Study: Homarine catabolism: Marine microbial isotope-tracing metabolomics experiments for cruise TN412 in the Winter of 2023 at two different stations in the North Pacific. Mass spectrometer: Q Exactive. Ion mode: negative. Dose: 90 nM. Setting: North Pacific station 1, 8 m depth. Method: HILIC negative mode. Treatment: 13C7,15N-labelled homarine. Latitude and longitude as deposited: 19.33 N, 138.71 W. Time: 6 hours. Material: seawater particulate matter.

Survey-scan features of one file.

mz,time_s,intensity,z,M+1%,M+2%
250.036,149,2.6e4,-,-,-
171.067,150,6.3e4,-,-,-
133.051,150,5.7e4,-,-,-
87.008,150,5.5e4,-,-,-
80.916,150,3.6e4,-,-,-
94.029,151,6.7e4,-,-,-
209.045,151,5.7e4,-,-,-
138.940,151,2.7e4,-,-,-
61.006,153,3.6e4,-,-,-
251.032,153,5.3e4,-,-,-
212.874,154,3.9e4,-,-,-
74.990,155,4.2e4,-,-,-
80.011,155,3.2e4,-,-,-
265.130,156,5.3e4,-,-,-
184.007,156,3.6e4,-,-,-
61.027,157,6.4e4,-,-,-
112.984,157,3.2e4,-,-,-
164.899,158,3.9e4,-,-,-
143.070,158,3.1e4,-,-,-
162.902,159,6.2e4,-,-,-
95.985,159,3.3e4,-,-,-
61.002,160,1.3e5,-,-,-
118.926,160,2.9e4,-,-,-
206.046,161,6.2e4,-,-,-
79.956,161,3.8e4,-,-,-
141.000,162,1.1e5,-,-,-
138.940,162,3.5e4,-,-,-
227.202,162,2.4e4,-,-,-
222.969,163,2.6e4,-,-,-
147.067,164,4.8e4,-,-,-
123.959,164,2.7e4,-,-,-
162.959,167,4.1e4,-,-,-
212.874,170,5.2e4,-,-,-
121.040,170,3.2e4,-,-,-
211.280,171,4.6e4,-,-,-
311.169,171,4.3e4,-,-,-
112.984,171,4.0e4,-,-,-
123.963,172,3.2e4,-,-,-
214.080,173,2.0e5,-,-,-
101.982,173,1.0e5,-,-,-
61.003,173,9.8e4,-,-,-
154.998,173,4.9e4,-,-,-
71.013,173,4.4e4,-,-,-
157.012,173,3.9e4,-,-,-
114.935,174,1.0e5,-,-,-
109.010,174,3.6e4,-,-,-
226.995,175,3.9e4,-,-,-
87.008,176,5.1e4,-,-,-
93.017,176,4.5e4,-,-,-
61.011,176,3.9e4,-,-,-
90.970,176,3.3e4,-,-,-
61.027,177,8.5e4,-,-,-
377.142,177,2.8e4,-,-,-
82.040,178,2.5e5,-,-,-
65.013,178,1.7e5,-,-,-
81.045,178,1.5e5,-,-,-
92.024,178,1.3e5,-,-,-
82.029,178,1.1e5,-,-,-
123.055,178,1.1e5,-,-,-
65.997,178,9.7e4,-,-,-
111.055,178,8.8e4,-,-,-
95.024,178,6.1e4,-,-,-
96.056,178,5.6e4,-,-,-
101.023,178,3.6e4,-,-,-
132.056,179,2.2e5,-,-,-
121.051,179,8.9e4,-,-,-
249.970,181,1.6e5,-,-,-
337.906,181,1.6e5,-,-,-
339.904,181,7.3e4,-,-,-
61.036,182,7.2e4,-,-,-
116.933,182,5.4e4,-,-,-
72.992,184,4.2e4,-,-,-
273.077,185,3.9e4,-,-,-
95.024,185,3.6e4,-,-,-
125.035,186,7.6e4,-,-,-
101.982,188,7.9e4,-,-,-
215.009,190,4.4e4,-,-,-
121.028,193,2.5e5,-,-,-
124.990,193,1.8e5,-,-,-
96.959,193,1.1e5,-,-,-
146.024,193,5.0e4,-,-,-
95.975,193,4.5e4,-,-,-
221.155,193,4.4e4,-,-,-
99.925,194,3.1e4,-,-,-
120.056,195,1.3e5,-,-,-
145.051,195,1.3e5,-,-,-
121.051,195,1.1e5,-,-,-
130.040,195,1.0e5,-,-,-
81.045,195,9.0e4,-,-,-
163.062,195,8.9e4,-,-,-
101.982,195,7.6e4,-,-,-
171.067,195,6.4e4,-,-,-
122.035,195,5.0e4,-,-,-
61.115,196,1.6e5,-,-,-
132.056,196,1.5e5,-,-,-
111.055,196,9.7e4,-,-,-
95.024,196,7.2e4,-,-,-
211.280,196,4.2e4,-,-,-
239.107,196,3.0e4,-,-,-
121.028,197,2.5e5,-,-,-
